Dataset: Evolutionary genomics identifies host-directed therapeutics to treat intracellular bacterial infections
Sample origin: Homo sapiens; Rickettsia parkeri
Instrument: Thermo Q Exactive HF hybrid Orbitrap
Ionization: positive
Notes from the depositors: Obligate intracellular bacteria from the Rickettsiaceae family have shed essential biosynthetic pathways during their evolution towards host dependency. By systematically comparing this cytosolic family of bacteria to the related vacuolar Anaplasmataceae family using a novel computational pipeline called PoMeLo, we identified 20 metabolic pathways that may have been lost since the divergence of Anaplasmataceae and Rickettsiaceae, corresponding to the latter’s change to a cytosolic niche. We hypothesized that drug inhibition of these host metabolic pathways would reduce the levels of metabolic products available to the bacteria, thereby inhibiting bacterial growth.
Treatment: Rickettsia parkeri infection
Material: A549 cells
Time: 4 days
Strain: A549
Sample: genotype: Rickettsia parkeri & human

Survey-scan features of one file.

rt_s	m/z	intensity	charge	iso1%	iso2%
568	358.1848	1.8e6	1	13	-
568	365.2289	1.5e6	1	15	-
568	260.1716	1.3e6	1	12	-
568	180.1503	1.1e6	-	-	-
568	263.0873	8.0e5	-	-	-
568	176.1160	7.7e5	-	-	-
568	183.1600	6.9e5	-	-	-
568	648.8308	6.9e5	2	47	-
568	364.2225	4.4e5	-	-	-
568	123.1145	3.0e5	-	-	-
568	173.0557	2.9e5	-	-	-
569	184.0911	3.6e5	-	-	-
569	358.6878	3.1e5	-	-	-
569	334.1245	2.7e5	-	-	-
569	243.1577	1.2e6	2	26	-
570	184.0640	2.2e6	-	-	-
570	74.0964	1.1e6	-	-	-
570	378.1770	8.2e5	-	-	-
570	257.1242	8.0e5	-	-	-
570	380.1117	7.7e5	-	-	-
570	184.7770	3.0e5	-	-	-
570	345.1404	2.7e5	-	-	-
570	279.1590	2.4e5	-	-	-
570	106.0863	1.2e6	-	-	-
570	122.0811	5.6e5	-	-	-
570	214.0991	4.2e5	-	-	-
570	392.7553	4.2e5	-	-	-
570	612.8142	3.9e5	2	49	-
570	261.6609	3.1e5	-	-	-
570	184.1143	2.8e5	-	-	-
570	184.1078	2.7e5	-	-	-
570	433.1926	2.7e5	-	-	-
571	114.0662	1.5e6	-	-	-
571	214.0739	3.4e5	-	-	-
571	220.0922	4.4e5	-	-	-
571	305.1454	2.3e5	-	-	-
571	260.0528	6.9e5	-	-	-
571	262.1033	6.4e5	-	-	-
571	329.1929	3.4e5	-	-	-
571	559.3453	3.2e5	-	-	-
572	243.0263	2.6e6	-	-	-
572	302.8348	1.2e6	3	39	-
572	109.0284	1.1e6	-	-	-
572	453.7488	5.6e5	-	-	-
572	488.2824	3.8e5	-	-	-
572	677.8877	3.6e5	2	88	-
572	390.1934	2.8e5	-	-	-
572	355.9045	2.7e5	3	84	-
572	438.2507	2.5e5	-	-	-
572	84.0807	1.5e6	-	-	-
573	169.0948	4.3e5	-	-	-
573	236.1497	4.1e5	-	-	-
573	332.1929	4.0e5	-	-	-
573	427.2315	2.7e5	-	-	-
573	184.0828	2.2e6	-	-	-
573	138.1364	1.9e6	-	-	-
573	330.1787	1.6e6	-	-	-
573	246.1811	1.4e6	1	9	-
573	129.1022	1.1e6	-	-	-
573	274.0685	9.2e5	-	-	-
573	148.1100	7.3e5	-	-	-
573	112.9998	6.6e5	-	-	-
573	250.0932	5.9e5	-	-	-
573	298.0966	3.4e5	-	-	-
573	541.2980	3.1e5	-	-	-
573	247.1037	2.5e5	-	-	-
574	421.1579	1.2e6	-	-	-
574	92.1310	6.6e5	-	-	-
574	77.0390	4.4e5	-	-	-
574	549.0977	3.8e5	-	-	-
574	154.1567	3.5e5	-	-	-
574	271.1524	1.4e6	2	40	-
574	184.0254	7.1e5	-	-	-
574	286.1815	4.1e5	-	-	-
574	281.1502	3.5e5	-	-	-
574	437.9166	2.4e5	-	-	-
574	458.1185	7.6e5	-	-	-
574	336.1400	6.3e5	-	-	-
574	407.1423	4.8e5	-	-	-
574	297.0346	4.3e5	-	-	-
574	428.1761	4.3e5	-	-	-
574	317.1931	4.3e5	-	-	-
574	491.3015	4.1e5	-	-	-
574	201.1109	4.0e5	-	-	-
574	85.0841	3.8e5	-	-	-
574	301.1869	3.4e5	-	-	-
574	320.1087	3.1e5	-	-	-
574	375.2237	3.0e5	-	-	-
574	112.0506	3.0e5	-	-	-
574	470.1649	2.3e5	-	-	-
575	324.0590	2.4e6	1	9	-
575	645.8171	3.9e5	-	-	-
575	516.4549	3.4e5	-	-	-
575	187.0002	3.0e5	-	-	-
575	353.1236	2.9e5	-	-	-
575	682.0893	2.7e5	-	-	-
575	510.1706	2.6e5	-	-	-
576	534.3196	1.4e6	2	55	-
576	645.5679	4.7e5	-	-	-
576	286.1578	4.3e5	-	-	-
